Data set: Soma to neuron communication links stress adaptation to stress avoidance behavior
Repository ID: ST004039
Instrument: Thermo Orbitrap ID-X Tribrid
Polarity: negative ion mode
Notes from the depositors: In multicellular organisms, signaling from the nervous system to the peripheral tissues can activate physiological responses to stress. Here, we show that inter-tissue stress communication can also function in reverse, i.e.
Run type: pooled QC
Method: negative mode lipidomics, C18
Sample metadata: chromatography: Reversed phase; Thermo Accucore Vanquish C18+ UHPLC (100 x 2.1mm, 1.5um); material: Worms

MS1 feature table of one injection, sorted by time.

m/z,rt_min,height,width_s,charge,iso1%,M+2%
411.3839,9.26,2.1e5,14,1,30,-
768.5175,9.26,1.6e5,9,1,48,-
340.2934,9.26,7.2e4,509,-,-,-
735.4962,9.29,2.2e5,11,-,-,-
405.1762,9.29,1.7e5,615,-,-,-
637.2536,9.29,8.0e4,9,-,-,-
730.5018,9.29,6.6e4,15,-,-,-
281.1029,9.29,5.9e4,37,-,-,-
443.3010,9.29,5.2e4,64,-,-,-
321.1917,9.29,4.4e4,85,-,-,-
771.5169,9.31,1.6e5,8,-,-,-
345.2279,9.31,1.2e5,449,-,-,-
407.3139,9.31,1.0e5,8,-,-,-
416.2003,9.31,5.0e4,85,-,-,-
301.0927,9.31,4.9e4,40,-,-,-
389.1448,9.31,4.3e4,9,-,-,-
615.5200,9.34,1.5e5,6,-,-,-
493.2287,9.34,9.7e4,186,-,-,-
645.4969,9.34,8.6e4,8,-,-,-
972.5932,9.34,7.9e4,9,-,-,-
270.2155,9.34,6.7e4,21,-,-,-
404.2003,9.34,6.3e4,169,-,-,-
425.3633,9.34,5.8e4,12,-,-,-
289.9925,9.34,5.3e4,79,-,-,-
439.3788,9.34,5.1e4,49,-,-,-
295.1549,9.34,5.0e4,61,-,-,-
455.3010,9.34,4.8e4,52,-,-,-
577.3227,9.34,4.7e4,107,-,-,-
853.5782,9.36,2.7e5,26,1,27,-
822.5283,9.36,6.0e4,14,-,-,-
780.5173,9.36,5.6e4,11,-,-,-
376.2053,9.36,5.1e4,15,-,-,-
469.2439,9.36,4.6e4,67,-,-,-
643.5150,9.39,1.9e5,8,-,-,-
499.2909,9.39,5.2e4,183,-,-,-
762.5069,9.41,3.2e5,9,1,48,-
555.3835,9.41,2.3e5,8,1,58,-
396.3478,9.41,1.4e5,6,-,-,-
920.5617,9.41,7.3e4,6,-,-,-
587.3069,9.41,4.9e4,15,-,-,-
